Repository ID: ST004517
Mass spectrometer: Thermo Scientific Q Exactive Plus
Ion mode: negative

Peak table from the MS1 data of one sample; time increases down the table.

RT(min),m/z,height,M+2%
12.99,285.207,2.6e5,-
12.99,293.213,2.5e5,-
12.99,714.509,2.3e5,27
12.99,451.307,2.2e5,-
12.99,409.296,2.2e5,-
12.99,325.185,1.9e5,-
12.99,89.621,1.6e5,-
12.99,453.323,1.5e5,-
12.99,551.396,1.5e5,-
12.99,506.121,1.5e5,-
12.99,537.326,1.3e5,-
12.99,521.349,1.3e5,-
12.99,799.596,1.2e5,-
12.99,796.558,1.1e5,-
12.99,641.124,1.0e5,-
12.99,271.228,9.3e4,-
12.99,467.301,8.9e4,-
12.99,109.575,8.6e4,-
13.01,699.138,4.5e5,-
13.01,89.509,3.4e5,-
13.01,535.310,3.4e5,-
13.01,578.219,3.2e5,-
13.01,491.211,3.1e5,-
13.01,117.929,2.5e5,-
13.01,477.323,2.3e5,-
13.01,493.318,2.2e5,-
13.01,614.372,2.1e5,-
13.01,557.274,2.1e5,-
13.01,449.268,2.0e5,-
13.01,507.310,2.0e5,-
13.01,447.312,1.9e5,-
13.01,889.639,1.5e5,-
13.01,232.932,1.2e5,-
13.01,924.562,1.2e5,-
13.01,760.411,1.2e5,-
13.01,873.598,1.0e5,-
13.01,586.343,9.9e4,-
13.01,475.307,9.5e4,-
13.01,505.354,8.8e4,-
13.02,498.344,6.2e5,-
13.02,471.325,5.3e5,-
13.02,87.065,2.7e5,-
13.02,84.008,2.6e5,-
13.02,609.133,2.5e5,-
13.02,797.456,1.5e5,-
13.02,723.382,1.4e5,-
13.02,449.244,1.2e5,-
13.02,576.261,1.2e5,-
13.02,953.512,1.1e5,-
13.02,114.934,1.0e5,-
13.03,146.966,9.1e5,-
13.03,656.167,8.9e5,-
13.03,520.365,5.3e5,-
13.03,469.108,4.7e5,-
13.03,132.868,4.3e5,-
13.03,634.146,3.8e5,-
13.03,498.284,3.4e5,-
13.03,134.865,2.8e5,-
13.03,685.143,1.7e5,-
13.03,363.254,1.6e5,-
13.03,575.109,1.5e5,-
13.03,136.863,1.4e5,-
13.03,703.134,1.4e5,-
13.03,677.141,1.3e5,-
13.03,339.254,1.2e5,-
13.03,524.368,1.2e5,-
13.03,527.305,1.1e5,-
13.03,243.197,9.4e4,-
13.03,112.983,8.9e4,-
13.04,527.261,2.9e5,-
13.04,605.203,1.3e5,-
13.05,737.158,1.9e5,-
13.05,551.128,1.2e5,-
13.05,566.271,9.4e4,-
13.06,538.354,2.6e5,-
13.06,763.173,1.7e5,-
13.07,409.344,7.8e5,-
13.07,787.421,2.9e5,-
13.07,384.276,2.6e5,-
13.07,371.255,2.1e5,-
13.07,635.126,1.7e5,-
13.08,564.331,1.1e6,6
13.08,146.939,4.8e5,-
13.08,559.312,1.7e5,-
13.08,229.145,1.7e5,-
13.08,555.300,1.5e5,-
13.08,467.338,1.5e5,-
13.08,383.242,9.2e4,-
13.08,400.271,8.7e4,-
13.10,681.168,6.3e5,-
13.10,389.270,3.1e5,-
13.10,595.386,3.1e5,-
13.10,720.179,3.0e5,-
13.10,313.079,2.2e5,-
13.10,457.258,2.0e5,-
13.10,698.159,1.8e5,-
13.10,474.287,1.1e5,-
13.11,544.267,1.7e5,-
13.11,519.131,1.6e5,-
13.11,788.424,1.2e5,-
13.12,572.132,1.0e6,-
13.12,190.929,9.0e5,-
13.12,444.334,6.7e5,-
13.12,431.302,6.0e5,-
13.12,550.111,5.8e5,-
13.12,255.233,1.9e5,-
13.12,601.108,1.1e5,-
13.12,523.092,8.7e4,-
13.12,512.322,8.7e4,-
13.12,827.188,8.6e4,-
13.13,577.136,2.1e5,-
13.13,311.223,1.6e5,-
13.13,699.138,1.3e5,-
13.14,699.382,2.6e5,-
13.14,229.181,1.8e5,-
13.16,617.156,9.9e5,-
13.16,467.302,7.7e5,-
13.16,656.167,4.9e5,-
13.16,535.311,3.1e5,-
13.16,634.146,2.7e5,-
13.16,483.270,2.6e5,-
13.16,443.350,1.7e5,-
13.16,433.333,1.7e5,-
13.16,784.215,1.5e5,-
13.16,577.375,1.2e5,-
13.16,392.263,1.2e5,-
13.16,522.280,1.1e5,-
13.16,762.193,9.3e4,-
13.16,767.445,8.6e4,-
13.17,575.120,3.8e5,-
13.17,452.279,2.1e5,-
13.17,509.297,1.8e5,-
13.17,192.929,1.5e5,-
13.18,329.270,6.4e5,-
13.18,185.950,2.5e5,-
13.18,333.136,1.8e5,-
13.18,326.904,1.4e5,-
13.18,372.147,1.2e5,-
13.18,559.313,1.2e5,-
13.20,636.144,1.0e6,-
13.20,447.312,7.9e5,-
13.20,101.981,5.7e5,-
13.20,520.365,5.1e5,7
13.20,614.123,4.6e5,-
13.20,540.331,2.2e5,-
13.20,470.349,2.2e5,-
13.20,168.987,1.7e5,-
13.20,277.145,1.3e5,-
13.20,763.172,1.2e5,-
13.20,493.317,1.2e5,-
13.20,253.937,1.1e5,-
13.20,471.325,1.1e5,-
13.21,464.160,3.5e5,9
13.21,347.223,2.4e5,-
13.21,425.149,2.3e5,-
13.21,361.133,1.7e5,-
13.21,241.181,1.4e5,-
13.21,498.343,1.3e5,-
13.21,407.139,1.3e5,-
13.22,681.168,8.9e5,-
13.22,517.315,4.0e5,-
13.22,720.179,3.8e5,-
13.22,534.344,2.9e5,-
13.22,698.158,2.1e5,-
13.22,556.326,1.3e5,-
13.23,311.223,2.2e5,-
13.23,783.659,1.3e5,-
13.24,541.321,4.2e5,5
13.24,479.338,3.5e5,-
13.24,699.381,2.3e5,-
13.24,270.208,9.1e4,-
13.24,365.914,8.9e4,-
13.26,700.157,6.4e5,-
13.26,678.136,3.3e5,-
13.26,341.245,1.7e5,-
13.26,530.334,1.0e5,-
13.26,729.133,9.5e4,-
13.27,297.153,7.1e5,4
13.27,314.234,6.4e5,-
13.28,745.181,3.9e5,-
13.28,784.214,2.2e5,-
13.28,762.193,1.5e5,-
13.28,637.396,1.0e5,-
13.29,520.266,1.4e5,-
13.29,561.328,1.4e5,-
13.29,533.145,1.1e5,-
13.29,497.295,1.1e5,-
13.29,759.533,8.8e4,-
13.30,725.158,8.4e5,-
13.30,764.191,4.2e5,-
13.30,490.318,3.1e5,-
13.30,742.148,2.3e5,-
13.30,510.290,1.9e5,-
13.32,339.215,5.5e5,-
13.32,572.132,2.8e5,-
13.32,550.111,1.7e5,-
13.32,423.297,1.3e5,-
13.32,407.203,1.3e5,-
13.33,614.123,7.6e5,-
13.33,449.327,4.8e5,-
13.33,446.291,4.0e5,-
13.33,608.318,2.4e5,-
13.33,447.161,2.3e5,-
13.33,579.342,2.2e5,-
13.33,486.172,1.4e5,-
13.33,587.104,1.4e5,30
13.33,848.253,1.3e5,-
13.33,826.207,9.4e4,-
13.34,465.322,3.2e5,-
13.34,358.260,2.5e5,-
13.34,267.197,1.9e5,-
13.34,806.184,8.6e4,-
13.35,789.193,2.9e5,-
13.35,363.216,1.5e5,-
13.35,845.243,1.5e5,-
13.35,828.206,1.4e5,-
13.37,496.269,5.3e5,-
13.37,809.217,2.5e5,-
13.37,378.232,2.3e5,-
13.37,313.239,1.6e5,-
13.37,471.325,9.3e4,-
13.37,520.365,5.6e5,8
13.37,549.342,8.9e4,-
13.38,571.140,1.6e5,-
13.38,588.130,9.8e4,-
13.39,678.136,6.7e5,4
13.39,581.014,1.8e5,-
13.39,729.133,1.5e5,-
13.39,651.117,1.4e5,-
13.39,853.233,1.3e5,-
13.39,173.926,1.3e5,-
13.39,583.011,1.2e5,-
13.40,411.360,1.9e5,-
13.40,583.328,1.6e5,-
13.40,873.257,1.4e5,-
13.40,529.302,1.4e5,-
13.40,767.445,3.7e5,12
13.40,221.155,2.8e5,-
13.40,497.285,1.3e5,-
13.42,439.247,2.0e5,-
13.42,285.207,1.1e5,-
13.43,742.148,4.9e5,-
13.43,345.244,1.4e5,-
13.43,652.143,1.4e5,-
13.44,635.152,6.6e5,-
13.44,674.163,3.2e5,-
13.44,485.116,1.6e5,-
13.44,645.027,1.3e5,-
13.44,259.192,9.0e4,-
13.46,191.008,5.7e5,-
13.46,621.125,5.5e5,-
13.46,1197.276,3.5e5,-
13.46,745.181,2.0e5,-
13.46,80.012,1.3e5,-
13.46,394.891,1.2e5,-
13.46,715.129,9.7e4,-
13.46,793.169,9.4e4,-
13.46,784.215,9.2e4,-
13.47,452.279,2.6e5,-
13.47,478.294,1.7e5,-
13.47,343.286,1.2e5,-
13.47,269.213,1.1e5,-
13.47,472.365,8.8e4,-
13.48,699.165,6.7e5,-
13.48,738.176,3.9e5,-
13.48,303.218,2.6e5,-
13.48,716.156,1.8e5,-
13.48,418.264,1.4e5,-
13.49,247.171,8.0e5,-
13.49,499.310,7.8e5,4
13.49,243.197,5.3e5,-
13.49,481.317,4.1e5,-
13.50,828.206,6.4e5,6
13.50,347.244,4.1e5,-
13.50,436.284,3.3e5,-
13.50,806.184,3.2e5,-
13.50,479.322,1.3e5,-
13.50,809.217,1.3e5,-
13.50,462.181,1.1e5,-
13.50,857.208,9.9e4,-
13.50,779.165,9.1e4,-
13.51,566.347,5.7e5,6
13.51,391.271,3.1e5,-
13.51,435.297,1.9e5,-
13.51,639.397,1.4e5,-
13.51,393.276,1.1e5,-
13.52,328.250,9.0e5,-
13.52,763.200,4.4e5,-
13.52,802.212,4.0e5,-
13.52,892.246,3.0e5,6
13.52,780.191,2.1e5,-
13.53,853.233,6.4e5,6
13.53,870.224,1.9e5,-
13.53,524.336,1.6e5,-
13.53,683.386,1.1e5,-
13.53,873.257,1.0e5,-
13.54,537.329,8.1e5,9
13.54,597.133,5.0e5,-
13.54,576.340,1.9e5,-
13.54,636.144,1.3e5,-
13.55,307.123,2.9e5,10
13.55,827.214,2.8e5,-
13.55,917.249,2.7e5,-
13.55,866.252,2.7e5,-
13.55,373.046,2.3e5,-
13.55,844.230,1.4e5,-
13.55,293.213,1.2e5,-
13.55,934.240,1.0e5,-
13.57,625.344,3.2e5,-
13.57,526.352,2.4e5,-
13.57,460.307,2.1e5,-
13.57,956.244,1.5e5,-
13.57,276.197,1.4e5,-
13.57,493.303,1.3e5,-
13.57,419.051,8.7e4,-
13.58,365.231,7.2e5,-
13.58,700.156,4.7e5,-
13.58,678.136,2.3e5,-
13.58,891.254,2.0e5,-
13.58,433.219,1.7e5,-
13.58,1020.259,9.5e4,-
13.59,413.266,4.7e5,-
13.59,396.237,4.5e5,-
13.59,541.320,2.5e5,-
13.59,930.268,2.2e5,-
13.59,435.248,2.2e5,-
13.59,645.027,2.0e5,69
13.59,981.246,1.9e5,-
13.59,908.246,1.4e5,-
13.59,372.276,1.4e5,-
13.59,673.062,1.1e5,-
13.59,817.577,9.7e4,-
13.59,464.224,9.6e4,-
13.59,496.311,9.2e4,-
13.60,84.009,7.9e5,-
13.60,538.179,6.0e5,16
13.60,405.276,4.1e5,-
13.60,435.152,1.9e5,-
13.60,84.008,1.8e5,-
13.60,481.300,1.8e5,-
13.60,508.356,1.4e5,-
13.60,1045.261,9.1e4,-
13.61,284.223,6.9e5,-
13.61,764.191,5.8e5,5
13.61,742.148,2.9e5,-
13.61,523.365,2.0e5,-
13.61,356.237,1.5e5,-
13.61,383.255,1.1e5,-
13.61,955.253,1.1e5,-
13.61,994.265,1.1e5,-
13.61,371.066,1.0e5,-
13.61,715.130,9.1e4,-
13.61,298.203,8.6e4,-
13.63,353.231,2.1e5,-
13.63,234.150,2.4e5,-
13.63,479.338,1.8e5,-
13.63,351.254,1.6e5,-
13.63,709.039,1.3e5,-
13.63,711.036,1.1e5,-
13.65,789.194,7.9e5,4
13.65,505.302,4.5e5,-
13.65,828.206,4.2e5,6
13.65,806.184,2.5e5,-
13.65,466.294,1.8e5,-
13.65,305.176,1.1e5,-
13.66,499.310,6.7e5,5
13.66,853.233,5.2e5,5
13.66,892.246,3.4e5,6
13.66,870.224,2.3e5,-
13.66,316.948,1.4e5,-
13.67,537.329,3.9e5,-
13.68,571.289,2.3e5,-
13.68,271.228,1.3e5,-
13.68,347.260,1.3e5,-
13.68,637.396,1.2e5,-
13.70,917.249,3.0e5,-
13.70,956.244,1.8e5,-
13.70,934.240,1.4e5,-
13.70,355.959,1.2e5,-
13.70,220.966,9.5e4,-
13.71,248.961,2.5e5,-
13.71,981.246,1.8e5,-
13.71,998.237,9.8e4,-
13.71,1020.259,9.5e4,-
13.71,475.344,9.1e4,-
13.72,243.197,9.1e4,-
13.73,257.213,2.5e5,-
13.73,495.279,1.2e5,-
13.74,305.176,8.5e5,-
13.74,645.326,2.0e5,8
13.75,165.041,2.1e5,-
13.75,269.213,9.2e4,-
13.76,891.254,9.9e4,-
13.76,180.973,2.4e5,-
13.76,212.937,1.7e5,-
13.76,1045.261,1.6e5,11
13.76,1109.255,1.3e5,-
13.77,152.978,2.3e5,-
13.77,287.972,2.2e5,-
13.77,219.984,1.8e5,-
